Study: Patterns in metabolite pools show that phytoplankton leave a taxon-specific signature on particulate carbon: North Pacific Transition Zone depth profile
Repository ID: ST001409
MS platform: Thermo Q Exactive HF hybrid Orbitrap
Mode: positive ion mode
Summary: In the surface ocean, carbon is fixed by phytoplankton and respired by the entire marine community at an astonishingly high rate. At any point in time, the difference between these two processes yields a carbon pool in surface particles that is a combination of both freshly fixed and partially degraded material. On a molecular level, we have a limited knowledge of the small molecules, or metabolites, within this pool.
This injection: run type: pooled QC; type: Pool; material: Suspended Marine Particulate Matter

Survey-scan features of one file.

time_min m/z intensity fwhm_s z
8.60 282.279 3.2e5 135 -
8.60 216.080 5.8e4 18 -
8.60 368.067 5.3e4 10 -
8.60 159.077 5.3e4 19 -
8.60 227.528 4.6e4 11 -
8.60 216.124 3.7e4 22 -
8.60 193.144 3.7e4 6 -
8.60 106.009 3.6e4 8 -
8.60 190.127 3.4e4 13 -
8.61 124.031 9.3e4 14 -
8.61 125.130 8.0e4 17 -
8.61 327.201 7.8e4 36 -
8.61 332.186 4.0e4 16 -
8.61 439.211 3.8e4 39 -
8.61 103.022 3.2e4 4 -
8.63 96.081 4.6e4 35 -
8.63 226.108 4.5e4 8 -
8.63 97.065 4.3e4 22 -
8.63 509.894 4.2e4 43 -
8.63 73.085 4.1e4 5 -
8.63 414.939 3.3e4 6 -
8.64 187.144 1.0e5 141 -
8.64 251.985 4.0e4 34 -
8.64 281.150 3.4e4 8 -
8.64 133.076 3.2e4 15 -
8.64 161.096 3.2e4 10 -
8.66 80.132 2.5e5 23 -
8.66 172.181 1.1e5 97 -
8.66 121.089 6.5e4 14 -
8.66 102.055 5.4e4 17 -
8.66 171.005 4.1e4 5 -
8.66 122.097 3.7e4 32 -
8.66 100.059 3.4e4 18 -
8.67 189.123 2.6e5 16 -
8.69 171.077 3.0e5 18 -
8.69 130.086 2.5e5 7 -
8.69 169.008 9.0e4 14 -
8.69 243.134 4.2e4 15 -
8.70 124.042 2.0e5 9 -
8.70 168.066 4.7e4 18 -
8.70 202.108 4.1e4 29 -
8.70 149.071 3.5e4 21 -
8.70 177.077 3.3e4 6 -
8.72 128.107 3.5e4 9 -
8.75 98.080 3.7e4 14 -
8.78 130.086 3.3e5 10 -
8.78 191.129 3.8e4 8 -
8.82 118.123 2.5e5 186 -
8.82 130.050 1.3e5 15 -
8.82 192.138 4.4e4 64 -
8.84 303.155 6.9e4 15 -
8.84 169.061 3.7e4 14 -
8.85 213.094 1.7e5 5 -
8.85 228.134 1.6e5 17 -
8.85 198.087 4.0e4 12 -
8.85 186.113 3.1e4 13 -
8.87 180.113 4.9e4 57 -
8.89 226.119 6.5e4 19 -
8.89 719.879 3.9e4 22 -
8.89 223.116 3.6e4 12 -
8.90 154.134 3.2e5 15 -
8.90 603.746 2.6e5 21 -
8.90 423.027 7.2e4 32 -
8.90 438.783 5.5e4 24 -
8.90 343.829 4.0e4 23 -
8.90 407.843 3.8e4 13 -
8.92 607.742 2.8e5 21 -
8.92 285.904 1.6e5 25 -
8.92 314.886 1.3e5 18 -
8.92 609.740 1.0e5 20 -
8.92 155.011 8.3e4 12 -
8.92 427.023 6.7e4 26 -
8.92 199.181 4.3e4 46 -
8.92 717.881 3.8e4 18 -
8.93 308.892 1.2e5 21 -
8.93 184.108 9.8e4 34 -
8.93 395.759 6.4e4 23 -
8.95 601.748 1.2e5 19 -
8.95 299.884 6.1e4 29 -
8.95 98.985 4.1e4 11 -
8.96 506.794 2.0e5 21 -
8.96 425.025 1.3e5 28 -
8.96 510.790 1.0e5 18 -
8.96 229.978 9.9e4 36 -
8.96 241.960 9.8e4 34 -
8.96 341.831 7.9e4 28 -
8.96 399.755 7.6e4 31 -
8.96 339.833 7.3e4 30 -
8.96 162.103 5.6e4 62 -
8.96 120.066 5.2e4 47 -
8.96 358.270 4.9e4 27 -
8.96 440.781 4.3e4 21 -
8.96 110.080 4.3e4 15 -
8.96 194.129 3.5e4 5 -
8.96 436.786 3.3e4 24 -
8.98 283.907 2.4e5 27 1
8.98 508.792 2.0e5 19 -
8.98 281.909 1.2e5 28 -
8.98 157.089 8.7e4 15 -
8.98 163.133 8.1e4 130 -
8.98 409.841 4.3e4 17 -
8.98 155.137 3.8e4 11 -
8.98 180.159 3.2e4 26 -
8.98 422.184 3.2e4 15 -
8.99 397.757 1.1e5 22 -
8.99 504.796 1.0e5 20 -
8.99 226.984 8.2e4 39 -
8.99 288.290 3.4e4 52 -
8.99 297.886 3.4e4 19 -
9.01 137.071 1.1e5 20 -
9.02 224.095 3.8e4 18 -
9.02 801.647 3.2e4 18 -
9.04 155.581 6.2e4 8 -
9.04 154.584 6.0e4 8 -
9.04 161.096 3.3e4 33 -
9.05 178.107 3.0e5 21 -
9.05 77.110 1.9e5 4 -
9.05 243.958 9.8e4 39 -
9.05 186.954 8.1e4 36 -
9.05 184.956 7.8e4 34 -
9.05 164.093 3.2e4 5 -
9.07 110.084 2.4e5 15 -
9.07 329.280 3.8e4 55 -
9.08 228.982 8.3e4 34 -
9.10 117.068 4.9e4 14 -
9.13 113.000 8.5e4 12 -
9.13 120.096 5.0e4 10 -
9.13 60.056 3.5e4 12 -
9.14 283.283 6.9e4 34 -
9.14 124.112 5.0e4 46 -
9.14 204.160 4.6e4 16 -
9.14 75.097 3.3e4 14 -
9.16 196.097 1.5e5 17 -
9.16 76.103 9.5e4 16 -
9.16 216.124 3.7e4 16 -
9.16 223.116 3.4e4 12 -
9.17 327.158 1.8e5 16 -
9.17 163.087 3.5e4 45 -
9.19 224.128 1.9e5 180 -
9.19 134.081 8.1e4 57 -
9.19 334.202 6.9e4 17 -
9.19 385.197 5.4e4 35 -
9.19 511.892 4.5e4 17 -
9.19 105.045 3.9e4 44 -
9.19 279.019 3.2e4 5 -
9.20 144.102 3.3e5 39 1
9.20 366.051 2.4e5 15 -
9.20 166.046 1.8e5 129 -
9.20 284.099 9.9e4 10 -
9.20 289.084 5.8e4 13 -
9.20 149.060 5.7e4 115 -
9.20 157.042 4.6e4 7 -
9.20 142.123 3.7e4 12 -
9.20 85.051 3.6e4 35 -
9.20 270.279 3.6e4 13 -
9.20 288.203 3.6e4 17 -
9.22 427.104 6.4e4 9 -
9.22 232.138 4.2e4 62 -
9.23 191.093 5.8e4 38 -
9.23 188.128 4.8e4 54 -
9.25 146.118 1.5e5 25 -
9.25 412.941 5.5e4 48 -
9.25 192.123 4.9e4 25 -
9.25 204.124 3.8e4 31 -
9.25 167.013 3.2e4 24 -
9.25 155.118 3.2e4 10 -
9.26 222.113 2.7e5 115 -
9.26 147.984 2.4e5 20 -
9.26 257.186 2.2e5 15 1
9.26 373.094 1.3e5 27 -
9.26 194.887 6.8e4 11 -
9.26 229.118 5.3e4 34 -
9.26 181.108 5.3e4 46 -
9.26 172.097 4.8e4 34 -
9.26 277.199 4.7e4 92 -
9.26 149.117 4.2e4 53 -
9.26 252.144 4.1e4 29 -
9.26 194.129 4.1e4 35 -
9.26 166.050 3.9e4 32 -
9.26 414.939 3.8e4 35 -
9.26 207.073 3.8e4 15 -
9.26 103.051 3.7e4 9 -
9.26 207.018 3.6e4 18 -
9.26 136.062 3.2e4 14 -
9.28 100.076 2.6e5 189 -
9.28 103.956 2.1e5 18 -
9.28 234.918 1.1e5 13 -
9.28 280.264 8.3e4 73 -
9.28 192.888 7.4e4 12 -
9.28 355.017 6.2e4 17 -
9.28 405.200 3.9e4 25 -
9.28 219.019 3.6e4 6 -
9.28 447.692 3.5e4 25 -
9.28 117.102 3.5e4 39 -
9.28 108.057 3.3e4 7 -
9.29 156.102 1.3e5 15 -
9.29 322.847 8.5e4 12 -
9.29 128.071 5.8e4 101 -
9.29 326.844 5.3e4 14 -
9.29 184.133 5.2e4 24 -
9.29 153.033 4.7e4 34 -
9.29 154.072 4.5e4 15 -
9.29 100.059 3.3e4 13 -
9.29 166.109 3.2e4 34 -
9.31 186.113 1.4e5 22 -
9.31 161.038 3.5e4 25 -
9.31 131.163 3.1e4 27 -
9.32 130.967 1.3e5 15 -
9.32 324.846 1.1e5 11 -
9.32 444.867 9.0e4 14 -
9.32 221.898 6.6e4 8 -
9.32 357.015 6.5e4 18 -
9.32 219.899 6.3e4 11 -
9.32 108.081 5.2e4 30 -
9.32 244.119 5.1e4 55 -
9.32 138.091 4.7e4 27 -
9.32 313.044 4.1e4 17 -
9.32 335.973 3.8e4 7 -
9.32 337.971 3.6e4 5 -
9.32 122.060 3.4e4 66 -
9.34 146.081 2.4e5 41 -
9.34 103.132 2.1e5 87 -
9.34 444.271 1.5e5 22 -
9.34 145.979 9.7e4 16 -
9.34 442.869 9.6e4 12 -
9.34 300.192 5.0e4 17 -
9.34 312.910 4.5e4 16 -
9.34 439.211 4.4e4 29 -
9.34 272.970 4.3e4 24 -
9.34 197.008 3.9e4 13 -
9.34 159.076 3.1e4 24 -
9.35 105.954 9.9e4 16 -
9.35 189.087 7.0e4 12 -
9.35 315.158 6.0e4 15 -
9.35 121.065 5.9e4 20 -
9.35 132.965 5.2e4 16 -
9.35 92.071 4.8e4 30 -
9.35 291.069 4.4e4 13 -
9.35 147.977 4.4e4 14 -
9.35 132.077 3.4e4 21 -
9.37 187.108 1.3e5 36 -
9.37 165.008 7.6e4 11 -
9.37 235.081 6.4e4 26 -
9.37 143.067 5.6e4 15 -
9.37 456.885 4.4e4 8 -
9.37 223.116 3.5e4 11 -
9.37 152.036 3.5e4 10 -
9.37 154.086 3.4e4 48 -
9.38 275.091 3.1e5 29 1
9.38 181.031 9.8e4 17 -
9.38 179.054 5.8e4 42 -
9.38 414.989 5.7e4 12 -
9.38 130.050 5.4e4 17 -
9.38 274.057 5.2e4 7 -
9.38 122.007 4.6e4 14 -
9.38 200.128 4.2e4 33 -
9.38 167.007 3.8e4 9 -
9.38 207.073 3.6e4 5 -
9.38 434.168 3.4e4 15 -
9.40 180.045 2.0e5 33 -
9.40 192.062 1.4e5 24 -
9.40 445.166 1.1e5 20 -
9.40 172.110 3.5e4 10 -
9.40 140.021 3.4e4 14 -
9.41 151.035 2.6e5 41 -
9.41 97.992 1.7e5 39 -
9.41 191.103 3.7e4 6 -
9.43 226.108 4.3e4 45 -
9.43 159.113 4.1e4 29 -
9.43 199.042 3.9e4 11 -
9.43 64.065 3.7e4 31 -
9.44 170.093 9.7e4 24 -
9.44 212.895 5.9e4 51 -
9.46 109.076 2.8e5 20 -
9.46 182.094 2.1e5 10 -
9.46 82.014 8.0e4 49 -
9.46 328.624 7.7e4 13 -
9.46 285.030 7.6e4 20 -
9.46 214.065 7.3e4 13 -
9.46 113.035 5.8e4 24 -
9.46 315.301 5.0e4 28 -
9.46 222.149 3.9e4 65 -
9.46 202.108 3.9e4 41 -
9.46 126.091 3.2e4 10 -
9.46 153.139 3.2e4 5 -
9.47 296.046 1.8e5 26 -
9.47 327.158 1.3e5 8 -
9.47 152.074 1.2e5 16 -
9.47 176.092 1.1e5 18 -
9.47 147.113 7.7e4 41 -
9.47 250.051 6.6e4 21 -
9.47 220.118 6.0e4 14 -
9.47 89.035 5.5e4 40 -
9.47 336.326 5.4e4 46 -
9.47 121.040 5.4e4 9 -
9.47 292.023 5.4e4 26 -
9.47 236.073 4.8e4 27 -
9.47 93.045 4.2e4 57 -
9.47 199.181 4.1e4 13 -
9.47 173.128 4.1e4 51 -
9.47 130.134 4.0e4 18 -
9.47 256.264 3.7e4 11 -
9.47 175.087 3.7e4 24 -
9.47 323.175 3.5e4 5 -
9.47 167.118 3.4e4 17 -
9.47 155.107 3.2e4 10 -
9.49 136.022 5.6e4 46 -
9.49 270.148 5.3e4 28 -
9.49 177.058 3.8e4 15 -
9.49 60.056 3.3e4 23 -
9.50 245.186 6.6e4 13 -
9.50 76.103 4.4e4 5 -
9.50 139.098 4.1e4 63 -
9.50 115.087 3.8e4 22 -
9.50 216.086 3.1e4 15 -
9.52 77.110 1.8e5 7 -
9.52 121.102 1.8e5 8 -
9.52 366.051 1.6e5 8 -
9.52 259.129 6.6e4 15 -
9.52 331.094 5.9e4 14 -
9.52 295.117 5.3e4 24 -
9.52 145.076 4.6e4 9 -
9.52 292.035 4.2e4 12 -
9.52 165.077 4.2e4 19 -
9.52 107.049 4.1e4 45 -
9.52 534.132 3.9e4 4 -
9.52 328.000 3.7e4 17 -
9.52 95.086 3.4e4 14 -
9.52 136.062 3.3e4 13 -
9.54 172.133 1.3e5 19 -
9.54 317.171 5.9e4 19 -
9.54 179.093 4.3e4 25 -
9.54 148.039 3.9e4 23 -
9.54 95.050 3.9e4 28 -
9.54 243.207 3.6e4 34 -
9.54 191.103 3.5e4 5 -
9.54 186.149 3.4e4 19 -
9.55 303.155 3.0e5 19 1
9.55 137.108 4.4e4 23 -
9.55 167.068 4.3e4 27 -
9.57 251.991 1.0e5 93 -
9.57 251.985 3.9e4 46 -
9.58 132.182 5.6e4 7 -
9.58 284.295 3.4e4 47 -
9.60 190.107 2.8e5 25 1
9.60 223.977 1.3e5 93 -
9.60 132.495 7.7e4 14 -
9.60 122.097 3.6e4 13 -
9.60 155.118 3.5e4 6 -
9.60 112.062 3.2e4 7 -
9.61 323.045 8.7e4 31 -
9.61 161.100 5.2e4 26 -
9.64 408.175 7.2e4 23 -
9.64 149.117 3.6e4 5 -
9.66 213.094 2.5e5 27 -
9.66 113.000 3.9e4 5 -
9.66 85.051 3.6e4 21 -
9.67 159.076 5.7e4 9 -
9.67 287.068 3.8e4 7 -
9.69 246.097 3.3e5 16 -
9.69 176.128 1.9e5 11 -
9.69 161.033 5.4e4 20 -
9.69 197.008 4.1e4 12 -
9.69 159.017 4.0e4 12 -
9.69 245.150 3.4e4 7 -
9.69 126.091 3.3e4 5 -
9.70 94.546 7.6e4 13 -
9.73 167.090 1.9e5 21 -
9.73 94.547 6.5e4 4 -
9.73 144.066 5.8e4 8 -
9.75 62.019 7.6e4 4 -
9.75 61.011 4.9e4 4 -
9.75 242.223 4.8e4 68 -
9.75 164.126 4.8e4 13 -
9.75 86.072 3.9e4 12 -
9.76 124.041 2.0e5 6 -
9.76 161.092 8.1e4 15 -
9.76 200.962 6.1e4 16 -
9.76 313.065 5.1e4 33 -
9.76 385.197 3.6e4 10 -
9.78 148.043 2.6e5 18 -
9.78 73.029 1.2e5 4 -
9.78 325.042 8.0e4 26 -
9.78 198.965 5.1e4 31 -
9.79 289.930 4.8e4 25 -
9.81 61.011 1.1e5 5 -
9.81 134.933 9.5e4 9 -
9.81 134.964 9.4e4 8 -
9.81 131.711 8.8e4 13 -
9.81 227.525 8.7e4 14 -
9.81 181.070 5.8e4 7 -
9.81 82.066 4.4e4 50 -
9.82 151.042 1.9e5 12 -
9.82 135.130 1.5e5 4 -
9.82 166.136 7.2e4 23 -
9.82 132.214 5.8e4 11 -
9.82 85.051 3.1e4 6 -
9.83 136.076 2.4e5 17 -
9.83 165.055 1.4e5 20 -
9.83 91.055 1.4e5 41 -
